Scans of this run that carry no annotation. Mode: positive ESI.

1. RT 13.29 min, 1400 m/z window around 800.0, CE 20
124.099 <1000>

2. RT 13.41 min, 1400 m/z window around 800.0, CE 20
124.096 <1000> 124.101 <500>

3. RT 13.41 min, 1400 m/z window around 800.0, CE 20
124.099 <1000>

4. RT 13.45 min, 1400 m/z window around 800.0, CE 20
304.325 <726> 304.340 <1000>

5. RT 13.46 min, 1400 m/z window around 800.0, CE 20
304.322 <903> 304.332 <1000> 304.346 <339>

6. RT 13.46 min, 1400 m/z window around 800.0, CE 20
124.099 <1000> 304.318 <277> 304.328 <693>

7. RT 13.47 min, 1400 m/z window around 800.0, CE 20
304.330 <1000> 304.349 <413>

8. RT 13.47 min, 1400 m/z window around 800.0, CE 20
304.329 <1000> 304.355 <392>

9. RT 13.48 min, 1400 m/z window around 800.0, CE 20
124.096 <1000>

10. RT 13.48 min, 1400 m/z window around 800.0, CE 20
304.329 <1000>

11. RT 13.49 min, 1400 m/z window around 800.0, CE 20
304.329 <1000> 304.346 <509>

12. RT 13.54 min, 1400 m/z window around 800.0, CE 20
124.097 <1000>

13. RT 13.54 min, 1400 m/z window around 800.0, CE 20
124.091 <1000>

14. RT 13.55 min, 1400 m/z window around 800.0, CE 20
124.096 <856> 124.102 <1000>

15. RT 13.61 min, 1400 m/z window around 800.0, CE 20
124.099 <1000>

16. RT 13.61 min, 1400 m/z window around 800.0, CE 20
124.093 <1000>

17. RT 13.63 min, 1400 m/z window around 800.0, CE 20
124.099 <1000>

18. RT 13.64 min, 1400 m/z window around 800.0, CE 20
124.099 <1000>

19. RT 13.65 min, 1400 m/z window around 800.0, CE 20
124.097 <1000>

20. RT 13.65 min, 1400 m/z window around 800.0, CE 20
124.096 <1000>

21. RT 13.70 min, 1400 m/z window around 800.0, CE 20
124.099 <1000>

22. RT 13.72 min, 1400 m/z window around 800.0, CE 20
268.283 <1000> 268.289 <884>

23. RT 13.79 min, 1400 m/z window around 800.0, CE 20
124.095 <1000>

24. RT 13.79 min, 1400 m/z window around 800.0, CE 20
124.095 <1000>

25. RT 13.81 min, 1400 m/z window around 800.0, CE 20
124.092 <432> 124.099 <1000>

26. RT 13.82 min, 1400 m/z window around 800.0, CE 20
124.099 <1000>

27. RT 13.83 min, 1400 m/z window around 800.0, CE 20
124.098 <1000>

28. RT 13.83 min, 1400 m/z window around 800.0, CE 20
124.098 <1000>

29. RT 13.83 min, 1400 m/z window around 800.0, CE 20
124.096 <1000>

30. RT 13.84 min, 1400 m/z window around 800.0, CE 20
124.092 <680> 124.100 <1000>

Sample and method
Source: Centella asiatica
Instrument: Waters Synapt-XS
Sample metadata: treatment: white fluorescent light; material: callus; method: HSS T3 C18 reversed phase, positive ESI, Synapt XS; callus colour: white; extract: methanol; sample source: Centella callus
Dataset: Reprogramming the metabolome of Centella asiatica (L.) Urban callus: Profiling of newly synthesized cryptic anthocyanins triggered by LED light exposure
